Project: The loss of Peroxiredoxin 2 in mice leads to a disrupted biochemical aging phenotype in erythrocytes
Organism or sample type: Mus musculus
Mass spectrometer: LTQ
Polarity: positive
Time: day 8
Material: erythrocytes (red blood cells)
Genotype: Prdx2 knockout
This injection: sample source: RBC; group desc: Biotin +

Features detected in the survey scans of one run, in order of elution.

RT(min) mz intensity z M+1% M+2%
4.76 788.7 3.6e4 - - -
4.76 777.5 2.6e4 - - -
4.76 794.8 2.3e4 - - -
4.76 517.9 2.2e4 1 40 -
4.76 778.0 1.7e4 - - -
4.76 531.5 1.4e4 - - -
4.77 793.1 8.0e4 - - -
4.77 534.8 7.4e4 - - -
4.77 636.6 6.4e4 - - -
4.77 627.9 6.2e4 - - -
4.77 624.5 6.1e4 - - -
4.77 533.3 6.0e4 - - -
4.77 789.3 3.5e4 - - -
4.77 539.4 3.5e4 - - -
4.77 265.1 2.1e4 - - -
4.77 786.9 1.6e4 - - -
4.78 642.2 7.5e4 - - -
4.78 536.3 6.6e4 1 38 -
4.78 795.6 6.6e4 - - -
4.78 806.7 6.1e4 - - -
4.78 804.9 5.0e4 - - -
4.78 547.4 4.1e4 - - -
4.78 532.4 3.7e4 - - -
4.78 526.2 2.1e4 - - -
4.78 238.1 1.5e4 - - -
4.78 816.2 8.8e4 - - -
4.78 815.3 6.9e4 - - -
4.78 828.6 6.3e4 - - -
4.78 651.0 6.3e4 - - -
4.78 812.0 5.2e4 1 39 -
4.78 540.1 4.2e4 - - -
4.78 307.2 3.5e4 - - -
4.78 538.2 3.3e4 - - -
4.78 193.2 3.1e4 - - -
4.78 545.5 3.0e4 - - -
4.78 523.9 2.1e4 - - -
4.78 792.4 1.7e4 - - -
4.78 337.2 1.5e4 - - -
4.78 433.3 1.5e4 - - -
4.78 349.2 1.1e4 - - -
4.79 832.8 7.1e4 - - -
4.79 839.5 3.5e4 - - -
4.79 813.4 3.1e4 - - -
4.79 831.3 2.2e4 - - -
4.80 849.4 7.8e4 - - -
4.80 554.7 6.0e4 - - -
4.80 848.7 5.9e4 - - -
4.80 840.1 4.3e4 - - -
4.80 560.1 4.2e4 - - -
4.80 824.1 4.1e4 - - -
4.80 662.7 4.0e4 - - -
4.80 409.2 2.0e4 - - -
4.80 846.9 1.7e4 - - -
4.80 272.1 4.6e4 - - -
4.80 266.2 3.0e4 - - -
4.80 855.9 2.4e4 - - -
4.80 243.2 2.2e4 - - -
4.80 277.2 1.4e4 - - -
4.81 872.8 7.1e4 - - -
4.81 881.2 5.9e4 - - -
4.81 695.4 3.7e4 - - -
4.81 155.1 3.6e4 - - -
4.81 884.0 3.5e4 - - -
4.81 903.7 3.4e4 - - -
4.81 877.8 2.5e4 - - -
4.81 857.4 2.3e4 - - -
4.81 836.6 1.2e4 - - -
4.81 502.1 1.1e4 - - -
4.82 704.8 8.4e4 - - -
4.82 448.1 8.2e4 - - -
4.82 590.4 7.6e4 - - -
4.82 703.7 7.3e4 - - -
4.82 598.7 6.5e4 - - -
4.82 893.6 6.4e4 - - -
4.82 724.0 4.2e4 - - -
4.82 142.1 1.4e4 - - -
4.82 367.3 1.2e4 - - -
4.82 707.4 8.4e4 - - -
4.82 721.2 8.1e4 - - -
4.82 746.8 6.9e4 - - -
4.82 596.7 6.7e4 - - -
4.82 921.2 3.3e4 1 60 -
4.82 526.2 3.0e4 - - -
4.82 622.2 2.9e4 - - -
4.82 923.4 2.6e4 - - -
4.82 930.8 1.9e4 - - -
4.82 511.4 1.3e4 - - -
4.82 120.1 1.2e4 - - -
4.82 400.4 1.1e4 - - -
4.83 607.4 7.1e4 - - -
4.83 730.2 6.3e4 - - -
4.83 537.2 5.2e4 - - -
4.83 177.0 4.6e4 - - -
4.83 530.6 3.2e4 - - -
4.84 228.2 8.4e4 - - -
4.84 767.7 8.0e4 - - -
4.84 751.2 7.9e4 - - -
4.84 747.6 7.9e4 - - -
4.84 538.2 7.5e4 - - -
4.84 742.8 6.9e4 - - -
